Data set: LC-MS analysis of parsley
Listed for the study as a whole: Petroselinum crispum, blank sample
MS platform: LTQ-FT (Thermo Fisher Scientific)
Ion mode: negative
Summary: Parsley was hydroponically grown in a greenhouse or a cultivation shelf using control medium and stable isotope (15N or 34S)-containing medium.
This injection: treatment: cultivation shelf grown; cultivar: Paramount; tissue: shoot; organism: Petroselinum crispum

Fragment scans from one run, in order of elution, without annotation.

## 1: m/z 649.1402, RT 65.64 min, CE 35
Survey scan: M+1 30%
|Peak|m/e|Relative (%)|
|:---|:---|:---|
|1|271.155|4|
|2|272.158|8|
|3|415.792|3|
|4|457.266|7|
|5|475.559|5|
|6|560.201|7|
|7|580.080|4|
|8|581.560|6|
|9|588.253|5|
|10|605.303|12|
|11|606.378|100|
|12|617.375|4|
|13|628.217|5|
|14|631.393|28|

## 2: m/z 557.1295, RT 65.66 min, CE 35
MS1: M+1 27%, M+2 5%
|Peak|m/e|Relative (%)|
|:---|:---|:---|
|1|471.253|3|
|2|513.164|100|

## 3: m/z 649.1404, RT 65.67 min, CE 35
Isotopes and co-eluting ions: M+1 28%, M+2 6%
|Peak|m/e|Relative (%)|
|:---|:---|:---|
|1|271.244|3|
|2|360.833|2|
|3|397.222|3|
|4|560.943|2|
|5|605.342|100|
|6|606.081|2|
|7|631.296|4|

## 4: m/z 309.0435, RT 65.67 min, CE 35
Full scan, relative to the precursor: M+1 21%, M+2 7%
|Peak|m/e|Relative (%)|
|:---|:---|:---|
|1|229.094|100|
|2|291.267|3|

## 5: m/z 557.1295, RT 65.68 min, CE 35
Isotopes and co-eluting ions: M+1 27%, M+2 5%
|Peak|m/e|Relative (%)|
|:---|:---|:---|
|1|472.166|2|
|2|513.482|18|
|3|514.188|100|
|4|535.808|2|

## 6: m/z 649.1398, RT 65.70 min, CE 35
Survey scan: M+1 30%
|Peak|m/e|Relative (%)|
|:---|:---|:---|
|1|422.261|2|
|2|604.111|5|
|3|605.347|100|
|4|617.184|4|
|5|631.208|5|

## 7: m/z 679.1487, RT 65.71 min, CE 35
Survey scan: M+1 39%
|Peak|m/e|Relative (%)|
|:---|:---|:---|
|1|633.324|2|
|2|635.258|100|
|3|661.302|5|

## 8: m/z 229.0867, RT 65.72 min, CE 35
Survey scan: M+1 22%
|Peak|m/e|Relative (%)|
|:---|:---|:---|
|1|173.993|100|
|2|211.175|3|
|3|214.111|3|

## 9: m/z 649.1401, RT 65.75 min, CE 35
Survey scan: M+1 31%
|Peak|m/e|Relative (%)|
|:---|:---|:---|
|1|465.399|3|
|2|475.146|3|
|3|542.200|3|
|4|565.124|2|
|5|589.550|2|
|6|602.485|3|
|7|603.166|2|
|8|604.723|8|
|9|605.353|100|
|10|613.203|2|
|11|630.433|3|
|12|631.257|8|

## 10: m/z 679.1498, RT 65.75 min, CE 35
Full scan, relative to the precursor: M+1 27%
|Peak|m/e|Relative (%)|
|:---|:---|:---|
|1|635.300|100|

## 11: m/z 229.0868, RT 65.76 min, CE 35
|Peak|m/e|Relative (%)|
|:---|:---|:---|
|1|173.974|100|
|2|211.161|3|
|3|214.062|3|

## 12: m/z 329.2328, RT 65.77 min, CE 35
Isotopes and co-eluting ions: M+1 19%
|Peak|m/e|Relative (%)|
|:---|:---|:---|
|1|169.127|18|
|2|171.131|4|
|3|181.164|5|
|4|193.045|10|
|5|197.185|4|
|6|199.093|36|
|7|211.148|47|
|8|229.176|9|
|9|267.191|6|
|10|275.305|11|
|11|285.144|8|
|12|293.364|38|
|13|309.286|4|
|14|311.295|100|

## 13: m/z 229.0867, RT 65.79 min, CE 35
|Peak|m/e|Relative (%)|
|:---|:---|:---|
|1|173.989|100|
|2|211.098|2|
|3|214.130|4|

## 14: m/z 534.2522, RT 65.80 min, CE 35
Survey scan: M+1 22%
|Peak|m/e|Relative (%)|
|:---|:---|:---|
|1|388.413|2|
|2|447.374|6|
|3|456.383|100|
|4|490.276|7|
|5|500.419|35|
|6|502.249|5|
|7|516.513|2|

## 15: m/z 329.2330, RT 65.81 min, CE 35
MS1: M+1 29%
|Peak|m/e|Relative (%)|
|:---|:---|:---|
|1|169.028|9|
|2|171.112|8|
|3|181.141|13|
|4|193.154|7|
|5|199.135|28|
|6|211.206|31|
|7|227.270|6|
|8|229.107|14|
|9|275.285|6|
|10|285.131|4|
|11|291.290|3|
|12|293.273|30|
|13|309.331|5|
|14|311.205|100|

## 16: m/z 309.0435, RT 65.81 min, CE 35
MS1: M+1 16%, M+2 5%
|Peak|m/e|Relative (%)|
|:---|:---|:---|
|1|171.045|4|
|2|229.163|60|
|3|230.119|100|
|4|239.282|5|
|5|273.276|3|
|6|291.229|23|
|7|292.281|7|

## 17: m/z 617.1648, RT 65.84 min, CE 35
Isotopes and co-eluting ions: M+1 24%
|Peak|m/e|Relative (%)|
|:---|:---|:---|
|1|289.226|6|
|2|409.272|100|
|3|427.316|4|
|4|453.313|53|
|5|469.507|6|
|6|470.427|6|
|7|471.323|20|
|8|472.266|8|
|9|514.374|3|
|10|571.072|5|
|11|572.583|17|
|12|573.347|77|
|13|599.056|13|
|14|599.674|6|

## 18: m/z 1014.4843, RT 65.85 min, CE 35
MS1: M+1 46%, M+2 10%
|Peak|m/e|Relative (%)|
|:---|:---|:---|
|1|306.206|100|
|2|507.371|7|
|3|741.654|12|
|4|763.683|25|
|5|869.359|22|
|6|870.733|24|
|7|880.172|22|
|8|895.578|13|
|9|908.193|27|
|10|927.824|23|
|11|952.399|8|
|12|968.265|10|
|13|995.102|8|
|14|996.376|79|

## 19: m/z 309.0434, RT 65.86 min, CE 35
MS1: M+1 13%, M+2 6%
|Peak|m/e|Relative (%)|
|:---|:---|:---|
|1|171.079|10|
|2|221.282|3|
|3|229.087|100|
|4|230.028|90|
|5|239.214|13|
|6|240.244|2|
|7|273.255|7|
|8|274.322|2|
|9|291.220|36|
|10|292.361|6|

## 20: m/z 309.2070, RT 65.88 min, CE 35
|Peak|m/e|Relative (%)|
|:---|:---|:---|
|1|171.055|2|
|2|229.082|100|
|3|239.258|3|
|4|273.199|2|
|5|291.253|11|

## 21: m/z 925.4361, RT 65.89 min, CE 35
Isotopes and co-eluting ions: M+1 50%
|Peak|m/e|Relative (%)|
|:---|:---|:---|
|1|562.512|12|
|2|631.491|3|
|3|649.469|7|
|4|675.294|3|
|5|693.398|3|
|6|776.498|7|
|7|794.449|100|
|8|820.584|6|
|9|835.783|3|
|10|838.505|56|
|11|863.897|11|
|12|864.608|5|
|13|881.460|91|
|14|907.541|15|

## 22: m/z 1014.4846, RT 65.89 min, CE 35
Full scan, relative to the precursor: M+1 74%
|Peak|m/e|Relative (%)|
|:---|:---|:---|
|1|306.015|100|
|2|456.302|3|
|3|529.504|9|
|4|698.263|12|
|5|721.957|4|
|6|783.139|12|
|7|840.413|2|
|8|906.375|4|
|9|952.554|18|
|10|996.291|71|
|11|1004.676|6|

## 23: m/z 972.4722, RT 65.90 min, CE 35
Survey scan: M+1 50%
|Peak|m/e|Relative (%)|
|:---|:---|:---|
|1|288.082|3|
|2|306.067|100|
|3|587.187|9|
|4|646.303|4|
|5|700.421|4|
|6|730.510|9|
|7|820.265|5|
|8|910.713|28|
|9|925.686|4|
|10|926.980|8|
|11|928.371|17|
|12|942.044|10|
|13|954.138|39|
|14|965.852|3|

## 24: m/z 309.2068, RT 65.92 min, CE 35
|Peak|m/e|Relative (%)|
|:---|:---|:---|
|1|171.068|3|
|2|229.050|100|
|3|239.274|7|
|4|273.190|3|
|5|291.257|13|

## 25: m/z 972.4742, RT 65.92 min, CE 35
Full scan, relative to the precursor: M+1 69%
|Peak|m/e|Relative (%)|
|:---|:---|:---|
|1|272.077|3|
|2|288.129|6|
|3|306.124|100|
|4|648.646|3|
|5|690.555|4|
|6|702.616|5|
|7|763.652|4|
|8|830.540|6|
|9|857.941|5|
|10|908.698|8|
|11|910.692|11|
|12|912.398|4|
|13|954.528|32|
|14|967.597|5|

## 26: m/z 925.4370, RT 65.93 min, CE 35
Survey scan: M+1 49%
|Peak|m/e|Relative (%)|
|:---|:---|:---|
|1|326.128|4|
|2|351.244|4|
|3|544.427|7|
|4|562.362|13|
|5|588.440|4|
|6|649.333|8|
|7|794.434|82|
|8|795.484|4|
|9|820.520|8|
|10|837.670|9|
|11|838.409|72|
|12|863.645|9|
|13|881.458|100|
|14|907.425|21|

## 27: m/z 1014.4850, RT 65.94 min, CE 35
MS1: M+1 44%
|Peak|m/e|Relative (%)|
|:---|:---|:---|
|1|306.125|100|
|2|838.726|4|
|3|952.478|26|
|4|955.875|6|
|5|970.963|8|
|6|975.512|3|
|7|996.550|52|
|8|1004.966|10|

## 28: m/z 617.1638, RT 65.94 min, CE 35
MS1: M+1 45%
|Peak|m/e|Relative (%)|
|:---|:---|:---|
|1|309.289|5|
|2|409.283|100|
|3|452.508|3|
|4|453.186|33|
|5|471.203|37|
|6|472.347|6|
|7|533.414|4|
|8|572.599|4|
|9|573.372|52|
|10|585.173|7|
|11|588.339|4|
|12|589.535|4|
|13|594.316|6|
|14|599.150|4|

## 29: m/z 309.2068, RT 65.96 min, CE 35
|Peak|m/e|Relative (%)|
|:---|:---|:---|
|1|171.095|5|
|2|229.105|100|
|3|239.245|10|
|4|273.141|4|
|5|291.244|21|

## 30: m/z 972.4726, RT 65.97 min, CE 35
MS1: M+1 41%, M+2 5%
|Peak|m/e|Relative (%)|
|:---|:---|:---|
|1|272.258|13|
|2|288.164|8|
|3|297.131|5|
|4|306.088|100|
|5|542.386|10|
|6|762.562|6|
|7|842.361|3|
|8|854.093|11|
|9|909.415|4|
|10|910.681|14|
|11|913.678|4|
|12|928.164|17|
|13|954.317|31|
|14|955.220|4|

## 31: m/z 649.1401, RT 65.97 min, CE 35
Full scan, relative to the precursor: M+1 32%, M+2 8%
|Peak|m/e|Relative (%)|
|:---|:---|:---|
|1|283.159|5|
|2|463.457|2|
|3|465.564|5|
|4|467.432|2|
|5|506.218|3|
|6|528.387|7|
|7|562.986|4|
|8|565.521|3|
|9|569.373|3|
|10|604.200|11|
|11|606.289|100|
|12|618.394|8|
|13|631.429|16|
|14|632.233|4|

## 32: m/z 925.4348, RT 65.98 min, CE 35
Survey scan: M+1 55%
|Peak|m/e|Relative (%)|
|:---|:---|:---|
|1|326.233|5|
|2|413.183|3|
|3|544.349|6|
|4|562.326|9|
|5|649.534|5|
|6|675.449|5|
|7|794.475|67|
|8|820.619|3|
|9|837.684|6|
|10|838.575|71|
|11|847.552|5|
|12|864.399|10|
|13|881.479|100|
|14|907.403|25|

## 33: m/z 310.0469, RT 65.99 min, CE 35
|Peak|m/e|Relative (%)|
|:---|:---|:---|
|1|171.081|18|
|2|183.159|3|
|3|221.174|5|
|4|229.135|100|
|5|230.106|41|
|6|239.193|35|
|7|240.302|6|
|8|251.194|3|
|9|273.208|16|
|10|274.219|3|
|11|291.227|69|
|12|292.287|13|

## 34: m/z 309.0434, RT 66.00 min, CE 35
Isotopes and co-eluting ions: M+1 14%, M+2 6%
|Peak|m/e|Relative (%)|
|:---|:---|:---|
|1|171.062|7|
|2|221.236|2|
|3|229.176|100|
|4|239.172|19|
|5|273.173|10|
|6|291.215|27|

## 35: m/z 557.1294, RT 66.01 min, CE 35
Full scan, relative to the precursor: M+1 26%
|Peak|m/e|Relative (%)|
|:---|:---|:---|
|1|471.282|4|
|2|513.176|100|
|3|539.186|3|

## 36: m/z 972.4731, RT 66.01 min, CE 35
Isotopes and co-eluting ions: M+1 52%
|Peak|m/e|Relative (%)|
|:---|:---|:---|
|1|306.133|100|
|2|307.109|19|
|3|513.287|3|
|4|620.976|4|
|5|800.974|6|
|6|845.113|7|
|7|851.922|4|
|8|871.664|5|
|9|910.612|7|
|10|911.482|10|
|11|929.965|3|
|12|954.277|16|
|13|955.136|25|
|14|955.829|8|

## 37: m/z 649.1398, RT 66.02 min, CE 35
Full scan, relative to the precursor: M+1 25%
|Peak|m/e|Relative (%)|
|:---|:---|:---|
|1|335.163|4|
|2|399.285|4|
|3|428.350|4|
|4|467.343|9|
|5|481.335|16|
|6|505.388|4|
|7|565.306|4|
|8|574.578|5|
|9|579.974|4|
|10|604.431|13|
|11|605.294|18|
|12|606.322|100|
|13|613.163|7|
|14|622.466|9|

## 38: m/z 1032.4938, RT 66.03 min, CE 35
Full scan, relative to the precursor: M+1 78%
|Peak|m/e|Relative (%)|
|:---|:---|:---|
|1|305.983|10|
|2|347.988|18|
|3|492.903|6|
|4|564.455|13|
|5|675.234|17|
|6|858.643|7|
|7|951.596|8|
|8|970.945|32|
|9|996.668|6|
|10|1004.732|38|
|11|1014.326|100|
|12|1015.215|10|

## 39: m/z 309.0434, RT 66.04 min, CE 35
|Peak|m/e|Relative (%)|
|:---|:---|:---|
|1|171.035|9|
|2|183.158|2|
|3|221.174|6|
|4|229.106|100|
|5|239.252|23|
|6|251.272|4|
|7|273.290|11|
|8|291.241|44|

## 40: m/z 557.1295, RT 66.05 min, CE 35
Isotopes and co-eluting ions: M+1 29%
|Peak|m/e|Relative (%)|
|:---|:---|:---|
|1|471.168|2|
|2|513.220|100|

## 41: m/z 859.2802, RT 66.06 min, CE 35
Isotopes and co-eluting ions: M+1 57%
|Peak|m/e|Relative (%)|
|:---|:---|:---|
|1|727.342|100|

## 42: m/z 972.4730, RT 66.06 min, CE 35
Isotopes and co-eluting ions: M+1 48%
|Peak|m/e|Relative (%)|
|:---|:---|:---|
|1|288.084|9|
|2|306.231|100|
|3|307.239|40|
|4|379.107|6|
|5|721.594|3|
|6|753.667|4|
|7|844.617|3|
|8|885.210|15|
|9|911.491|17|
|10|923.609|6|
|11|931.298|4|
|12|941.320|3|
|13|951.292|5|
|14|955.393|36|

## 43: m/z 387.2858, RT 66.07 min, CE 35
|Peak|m/e|Relative (%)|
|:---|:---|:---|
|1|299.053|3|
|2|327.381|12|
|3|341.210|100|
|4|343.179|15|
|5|344.227|2|
|6|351.243|3|
|7|369.187|11|

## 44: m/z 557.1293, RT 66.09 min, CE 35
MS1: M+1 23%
|Peak|m/e|Relative (%)|
|:---|:---|:---|
|1|471.411|2|
|2|513.191|100|
|3|539.407|3|

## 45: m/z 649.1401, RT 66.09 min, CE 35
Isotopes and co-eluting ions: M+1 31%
|Peak|m/e|Relative (%)|
|:---|:---|:---|
|1|311.386|2|
|2|397.333|2|
|3|416.385|2|
|4|467.277|2|
|5|588.405|2|
|6|605.270|100|
|7|606.393|2|
|8|617.364|4|
|9|630.356|4|
|10|631.094|9|

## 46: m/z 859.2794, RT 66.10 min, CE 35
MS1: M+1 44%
|Peak|m/e|Relative (%)|
|:---|:---|:---|
|1|727.262|100|

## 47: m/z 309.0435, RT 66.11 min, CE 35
|Peak|m/e|Relative (%)|
|:---|:---|:---|
|1|171.171|17|
|2|183.133|8|
|3|221.239|5|
|4|229.077|100|
|5|239.189|34|
|6|251.170|9|
|7|273.246|17|
|8|291.213|81|

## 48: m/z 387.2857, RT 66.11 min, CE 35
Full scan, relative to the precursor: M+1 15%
|Peak|m/e|Relative (%)|
|:---|:---|:---|
|1|325.323|4|
|2|341.226|100|
|3|343.154|20|
|4|369.356|21|

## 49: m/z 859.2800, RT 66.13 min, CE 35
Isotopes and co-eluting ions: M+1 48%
|Peak|m/e|Relative (%)|
|:---|:---|:---|
|1|727.253|100|

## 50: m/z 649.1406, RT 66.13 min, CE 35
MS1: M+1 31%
|Peak|m/e|Relative (%)|
|:---|:---|:---|
|1|396.732|2|
|2|398.155|3|
|3|415.250|3|
|4|605.350|100|
|5|630.593|4|
|6|631.409|3|

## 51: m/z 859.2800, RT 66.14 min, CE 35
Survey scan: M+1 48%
|Peak|m/e|Relative (%)|
|:---|:---|:---|
|1|727.292|100|
|2|728.280|70|

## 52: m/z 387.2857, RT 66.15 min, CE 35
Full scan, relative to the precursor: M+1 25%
|Peak|m/e|Relative (%)|
|:---|:---|:---|
|1|341.170|100|
|2|343.158|26|
|3|345.150|3|
|4|351.307|3|
|5|369.305|11|
|6|371.357|5|

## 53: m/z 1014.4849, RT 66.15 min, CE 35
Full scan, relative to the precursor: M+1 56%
|Peak|m/e|Relative (%)|
|:---|:---|:---|
|1|288.115|4|
|2|291.194|4|
|3|306.164|100|
|4|307.244|13|
|5|587.376|3|
|6|683.817|6|
|7|717.768|3|
|8|729.462|3|
|9|859.365|4|
|10|953.555|12|
|11|969.042|4|
|12|971.423|14|
|13|983.726|6|
|14|997.260|18|

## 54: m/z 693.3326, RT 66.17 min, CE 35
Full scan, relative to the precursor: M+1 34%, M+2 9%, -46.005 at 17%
|Peak|m/e|Relative (%)|
|:---|:---|:---|
|1|396.974|4|
|2|631.508|4|
|3|646.719|7|
|4|647.336|100|
|5|649.380|9|
|6|657.246|2|
|7|661.130|2|
|8|675.221|4|

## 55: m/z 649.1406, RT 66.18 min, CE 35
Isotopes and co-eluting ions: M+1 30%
|Peak|m/e|Relative (%)|
|:---|:---|:---|
|1|213.007|2|
|2|397.284|10|
|3|398.173|6|
|4|416.271|5|
|5|494.231|2|
|6|543.079|3|
|7|602.296|2|
|8|605.220|100|
|9|616.363|3|
|10|630.587|7|
|11|631.539|3|

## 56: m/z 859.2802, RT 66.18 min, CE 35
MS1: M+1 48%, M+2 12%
|Peak|m/e|Relative (%)|
|:---|:---|:---|
|1|727.268|100|
|2|728.247|58|

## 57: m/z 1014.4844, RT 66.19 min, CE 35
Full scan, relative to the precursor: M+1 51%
|Peak|m/e|Relative (%)|
|:---|:---|:---|
|1|287.945|3|
|2|306.166|100|
|3|307.121|11|
|4|729.687|5|
|5|733.435|6|
|6|859.949|3|
|7|883.189|3|
|8|952.448|13|
|9|953.519|3|
|10|971.080|4|
|11|978.212|3|
|12|996.245|17|
|13|997.046|5|
|14|997.955|3|

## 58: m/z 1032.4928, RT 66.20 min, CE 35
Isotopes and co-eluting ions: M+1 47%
|Peak|m/e|Relative (%)|
|:---|:---|:---|
|1|305.876|43|
|2|592.951|15|
|3|851.350|30|
|4|867.572|30|
|5|916.556|32|
|6|966.509|38|
|7|970.546|54|
|8|974.751|48|
|9|988.206|88|
|10|998.673|15|
|11|1000.426|44|
|12|1011.600|100|
|13|1013.755|31|

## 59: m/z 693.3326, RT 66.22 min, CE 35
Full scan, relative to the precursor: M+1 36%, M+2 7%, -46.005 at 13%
|Peak|m/e|Relative (%)|
|:---|:---|:---|
|1|397.291|6|
|2|647.209|100|
|3|649.395|2|
|4|661.381|3|

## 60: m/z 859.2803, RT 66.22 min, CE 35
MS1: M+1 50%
|Peak|m/e|Relative (%)|
|:---|:---|:---|
|1|727.267|100|
|2|728.382|48|

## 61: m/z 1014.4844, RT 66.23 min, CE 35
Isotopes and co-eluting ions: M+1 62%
|Peak|m/e|Relative (%)|
|:---|:---|:---|
|1|306.182|100|
|2|307.124|19|
|3|605.142|3|
|4|710.188|7|
|5|753.155|2|
|6|808.448|3|
|7|821.713|2|
|8|900.309|3|
|9|952.548|11|
|10|996.357|7|
|11|997.408|11|

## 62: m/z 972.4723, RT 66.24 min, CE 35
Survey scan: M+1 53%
|Peak|m/e|Relative (%)|
|:---|:---|:---|
|1|288.090|6|
|2|306.161|100|
|3|307.137|26|
|4|623.396|3|
|5|751.295|9|
|6|789.683|4|
|7|844.511|10|
|8|857.294|5|
|9|885.408|4|
|10|893.431|3|
|11|929.644|5|
|12|937.500|17|
|13|954.347|7|
|14|955.634|23|

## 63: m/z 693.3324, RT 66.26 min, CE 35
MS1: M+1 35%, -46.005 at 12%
|Peak|m/e|Relative (%)|
|:---|:---|:---|
|1|397.246|6|
|2|647.200|100|
|3|675.321|3|

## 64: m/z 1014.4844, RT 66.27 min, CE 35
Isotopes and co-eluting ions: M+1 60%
|Peak|m/e|Relative (%)|
|:---|:---|:---|
|1|288.144|5|
|2|306.115|100|
|3|773.035|2|
|4|791.656|5|
|5|952.207|3|
|6|952.833|5|
|7|982.323|3|
|8|992.092|6|
|9|996.067|31|
|10|996.737|17|

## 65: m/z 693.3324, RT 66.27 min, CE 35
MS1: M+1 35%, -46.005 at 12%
|Peak|m/e|Relative (%)|
|:---|:---|:---|
|1|295.366|3|
|2|397.205|8|
|3|398.225|3|
|4|416.410|3|
|5|435.231|3|
|6|439.312|3|
|7|532.128|5|
|8|560.220|4|
|9|632.253|6|
|10|647.180|22|
|11|648.242|100|
|12|650.515|4|
|13|658.753|3|
|14|679.391|7|

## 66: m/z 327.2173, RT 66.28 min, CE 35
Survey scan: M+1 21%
|Peak|m/e|Relative (%)|
|:---|:---|:---|
|1|155.129|2|
|2|171.032|42|
|3|185.133|4|
|4|197.166|5|
|5|201.092|14|
|6|209.186|5|
|7|213.144|20|
|8|283.325|5|
|9|291.240|30|
|10|309.334|100|

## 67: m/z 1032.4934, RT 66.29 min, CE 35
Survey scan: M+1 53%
|Peak|m/e|Relative (%)|
|:---|:---|:---|
|1|306.336|12|
|2|610.476|23|
|3|689.626|28|
|4|697.117|45|
|5|917.345|12|
|6|918.792|21|
|7|958.281|100|
|8|970.236|27|
|9|974.685|65|
|10|987.093|51|
|11|988.749|54|
|12|1013.981|43|

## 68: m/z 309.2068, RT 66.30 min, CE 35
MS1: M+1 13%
|Peak|m/e|Relative (%)|
|:---|:---|:---|
|1|137.160|2|
|2|139.052|3|
|3|153.102|2|
|4|171.130|7|
|5|183.077|23|
|6|197.126|7|
|7|221.269|4|
|8|229.146|35|
|9|233.213|4|
|10|239.251|14|
|11|251.169|29|
|12|265.310|3|
|13|273.263|10|
|14|291.208|100|

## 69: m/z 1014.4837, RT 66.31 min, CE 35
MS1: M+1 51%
|Peak|m/e|Relative (%)|
|:---|:---|:---|
|1|288.160|3|
|2|306.076|100|
|3|544.884|2|
|4|555.790|3|
|5|733.567|2|
|6|855.390|5|
|7|936.280|4|
|8|952.435|8|
|9|995.917|4|
|10|996.529|19|

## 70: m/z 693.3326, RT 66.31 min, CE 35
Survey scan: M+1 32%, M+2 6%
|Peak|m/e|Relative (%)|
|:---|:---|:---|
|1|604.595|2|
|2|626.769|3|
|3|647.101|7|
|4|648.191|100|
|5|650.244|4|
|6|658.183|3|
|7|676.128|5|

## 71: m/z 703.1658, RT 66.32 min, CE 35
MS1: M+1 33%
|Peak|m/e|Relative (%)|
|:---|:---|:---|
|1|545.335|2|
|2|659.221|100|

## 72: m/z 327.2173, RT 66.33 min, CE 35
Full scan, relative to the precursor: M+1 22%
|Peak|m/e|Relative (%)|
|:---|:---|:---|
|1|155.106|3|
|2|171.143|52|
|3|185.220|4|
|4|197.171|3|
|5|201.131|17|
|6|209.084|5|
|7|213.099|24|
|8|283.234|3|
|9|291.312|22|
|10|309.281|100|

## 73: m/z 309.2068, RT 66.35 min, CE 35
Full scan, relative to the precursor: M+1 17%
|Peak|m/e|Relative (%)|
|:---|:---|:---|
|1|137.119|2|
|2|155.101|2|
|3|171.038|10|
|4|183.053|24|
|5|197.151|4|
|6|229.099|32|
|7|233.241|3|
|8|237.166|2|
|9|239.223|12|
|10|251.188|27|
|11|265.203|4|
|12|273.258|9|
|13|291.220|100|

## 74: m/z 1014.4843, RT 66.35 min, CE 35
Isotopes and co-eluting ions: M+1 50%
|Peak|m/e|Relative (%)|
|:---|:---|:---|
|1|288.074|3|
|2|306.111|100|
|3|467.670|5|
|4|683.655|3|
|5|720.474|4|
|6|818.246|6|
|7|839.992|5|
|8|909.679|2|
|9|952.557|29|
|10|959.561|2|
|11|975.846|6|
|12|978.318|12|
|13|995.493|4|
|14|996.288|31|

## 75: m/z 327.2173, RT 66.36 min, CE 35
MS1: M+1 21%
|Peak|m/e|Relative (%)|
|:---|:---|:---|
|1|155.010|3|
|2|171.033|51|
|3|185.072|2|
|4|197.114|3|
|5|201.151|16|
|6|209.008|2|
|7|213.146|25|
|8|283.109|2|
|9|291.218|14|
|10|309.306|100|

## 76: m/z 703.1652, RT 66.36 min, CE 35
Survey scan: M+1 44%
|Peak|m/e|Relative (%)|
|:---|:---|:---|
|1|545.245|2|
|2|617.273|3|
|3|659.249|100|

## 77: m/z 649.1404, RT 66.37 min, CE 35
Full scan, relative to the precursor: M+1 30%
|Peak|m/e|Relative (%)|
|:---|:---|:---|
|1|212.012|3|
|2|336.952|5|
|3|360.230|3|
|4|407.332|4|
|5|417.354|9|
|6|477.555|4|
|7|562.199|8|
|8|577.947|7|
|9|604.556|5|
|10|606.321|100|
|11|612.807|3|
|12|614.459|6|
|13|615.428|8|
|14|631.425|15|

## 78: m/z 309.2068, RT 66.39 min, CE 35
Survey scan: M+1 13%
|Peak|m/e|Relative (%)|
|:---|:---|:---|
|1|171.044|9|
|2|183.134|22|
|3|197.153|4|
|4|221.246|3|
|5|229.104|24|
|6|233.199|4|
|7|237.206|2|
|8|239.154|12|
|9|251.192|33|
|10|265.227|4|
|11|273.267|9|
|12|291.214|100|

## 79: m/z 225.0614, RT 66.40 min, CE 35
|Peak|m/e|Relative (%)|
|:---|:---|:---|
|1|153.107|3|
|2|160.931|2|
|3|164.072|3|
|4|165.065|4|
|5|178.976|100|
|6|181.025|5|
|7|197.104|4|
|8|207.121|93|
|9|209.121|3|

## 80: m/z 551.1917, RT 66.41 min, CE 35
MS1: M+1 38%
|Peak|m/e|Relative (%)|
|:---|:---|:---|
|1|164.914|12|
|2|187.043|11|
|3|193.071|73|
|4|195.006|8|
|5|267.299|9|
|6|341.812|13|
|7|349.262|14|
|8|409.425|16|
|9|489.508|8|
|10|491.375|13|
|11|503.269|100|
|12|515.337|10|
|13|532.782|13|
|14|533.414|28|

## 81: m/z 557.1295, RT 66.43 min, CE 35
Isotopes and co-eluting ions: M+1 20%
|Peak|m/e|Relative (%)|
|:---|:---|:---|
|1|471.202|4|
|2|513.283|100|
|3|539.287|4|

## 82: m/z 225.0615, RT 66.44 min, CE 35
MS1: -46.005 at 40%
|Peak|m/e|Relative (%)|
|:---|:---|:---|
|1|165.033|7|
|2|166.991|5|
|3|179.031|100|
|4|181.127|8|
|5|207.083|82|
|6|209.050|7|

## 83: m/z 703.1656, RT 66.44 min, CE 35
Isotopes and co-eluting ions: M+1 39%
|Peak|m/e|Relative (%)|
|:---|:---|:---|
|1|545.208|4|
|2|563.353|3|
|3|642.967|2|
|4|646.363|2|
|5|658.682|3|
|6|659.483|27|
|7|660.246|100|
|8|685.428|3|

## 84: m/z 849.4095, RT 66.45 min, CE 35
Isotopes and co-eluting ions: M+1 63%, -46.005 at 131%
|Peak|m/e|Relative (%)|
|:---|:---|:---|
|1|306.213|14|
|2|344.302|13|
|3|573.603|35|
|4|669.278|13|
|5|704.424|28|
|6|728.608|23|
|7|753.188|14|
|8|765.416|27|
|9|777.634|12|
|10|805.257|100|
|11|813.669|21|
|12|831.068|85|
|13|831.753|51|
|14|846.954|50|

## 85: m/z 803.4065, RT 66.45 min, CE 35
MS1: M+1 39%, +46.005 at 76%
|Peak|m/e|Relative (%)|
|:---|:---|:---|
|1|379.171|4|
|2|397.103|2|
|3|472.516|2|
|4|591.393|9|
|5|597.339|2|
|6|609.402|3|
|7|611.996|4|
|8|773.757|2|
|9|785.533|100|

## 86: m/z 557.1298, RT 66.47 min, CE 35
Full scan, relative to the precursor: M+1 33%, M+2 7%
|Peak|m/e|Relative (%)|
|:---|:---|:---|
|1|469.511|2|
|2|471.157|3|
|3|513.230|100|

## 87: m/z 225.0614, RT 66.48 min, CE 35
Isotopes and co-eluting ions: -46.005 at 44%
|Peak|m/e|Relative (%)|
|:---|:---|:---|
|1|163.045|2|
|2|164.908|4|
|3|179.039|100|
|4|181.115|13|
|5|207.117|64|
|6|208.979|5|

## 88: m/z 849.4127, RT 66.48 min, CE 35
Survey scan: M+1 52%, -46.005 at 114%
|Peak|m/e|Relative (%)|
|:---|:---|:---|
|1|520.906|43|
|2|589.150|24|
|3|638.205|24|
|4|643.146|83|
|5|647.563|48|
|6|671.529|48|
|7|715.706|51|
|8|771.530|34|
|9|800.238|55|
|10|802.953|35|
|11|805.018|61|
|12|808.850|100|
|13|830.321|58|
|14|831.631|53|

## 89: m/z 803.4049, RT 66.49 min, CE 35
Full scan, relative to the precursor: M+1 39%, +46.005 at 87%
|Peak|m/e|Relative (%)|
|:---|:---|:---|
|1|397.100|2|
|2|591.464|5|
|3|609.215|3|
|4|771.995|2|
|5|785.556|100|

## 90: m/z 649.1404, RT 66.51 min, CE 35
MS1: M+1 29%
|Peak|m/e|Relative (%)|
|:---|:---|:---|
|1|399.476|2|
|2|415.019|2|
|3|416.245|2|
|4|438.136|2|
|5|487.594|5|
|6|569.526|2|
|7|605.242|100|
|8|606.501|3|
|9|613.391|2|
|10|631.381|8|

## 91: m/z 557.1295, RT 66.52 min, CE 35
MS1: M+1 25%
|Peak|m/e|Relative (%)|
|:---|:---|:---|
|1|349.427|2|
|2|471.222|5|
|3|513.218|100|
|4|539.146|4|
